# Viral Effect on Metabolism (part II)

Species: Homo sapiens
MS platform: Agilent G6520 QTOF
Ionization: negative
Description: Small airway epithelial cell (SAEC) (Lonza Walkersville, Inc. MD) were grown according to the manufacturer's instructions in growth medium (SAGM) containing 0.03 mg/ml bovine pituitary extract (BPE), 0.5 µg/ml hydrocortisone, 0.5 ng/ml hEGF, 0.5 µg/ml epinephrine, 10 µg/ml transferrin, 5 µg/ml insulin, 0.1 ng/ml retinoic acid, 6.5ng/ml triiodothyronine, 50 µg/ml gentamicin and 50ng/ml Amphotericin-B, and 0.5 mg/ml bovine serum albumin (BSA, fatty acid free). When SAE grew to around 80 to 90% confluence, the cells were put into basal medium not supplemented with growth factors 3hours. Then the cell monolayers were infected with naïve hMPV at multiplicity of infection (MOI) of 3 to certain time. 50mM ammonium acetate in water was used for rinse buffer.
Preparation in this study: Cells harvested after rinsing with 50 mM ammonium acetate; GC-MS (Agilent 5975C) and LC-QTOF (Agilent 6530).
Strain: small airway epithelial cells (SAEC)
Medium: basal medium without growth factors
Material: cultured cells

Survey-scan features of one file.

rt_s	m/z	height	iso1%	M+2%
10	191.020	2.2e3	-	-
11	165.021	2.5e3	-	-
12	234.048	1.8e3	-	-
13	235.179	1.3e3	-	-
14	291.102	1.7e3	-	-
14	289.070	1.1e3	-	-
16	307.012	1.8e3	-	-
18	156.949	1.3e3	-	-
20	230.989	3.3e3	-	-
21	263.098	1.2e3	-	-
23	195.047	1.2e3	-	-
24	230.992	3.2e3	-	-
26	291.099	1.9e3	-	-
26	194.985	1.5e3	-	-
29	365.264	1.7e3	-	-
30	263.103	1.1e3	-	-
33	391.087	1.2e3	-	-
33	265.029	1.2e3	-	-
35	235.046	1.2e3	-	-
37	480.970	1.2e3	-	-
38	287.099	1.6e3	-	-
38	196.995	1.2e3	-	-
39	312.990	1.2e3	-	-
39	423.100	1.2e3	-	-
40	287.102	1.4e3	-	-
43	307.015	2.0e3	-	-
43	365.262	1.3e3	-	-
44	130.993	2.7e3	-	-
45	248.055	1.9e3	-	-
46	286.047	1.5e3	-	-
47	383.119	1.3e3	-	-
47	261.125	1.2e3	-	-
49	132.012	1.3e3	-	-
49	366.052	1.3e3	-	-
49	244.988	1.1e3	-	-
52	289.072	1.4e3	-	-
53	204.914	1.1e3	-	-
53	312.986	1.1e3	-	-
54	248.056	1.9e3	-	-
54	312.990	1.2e3	-	-
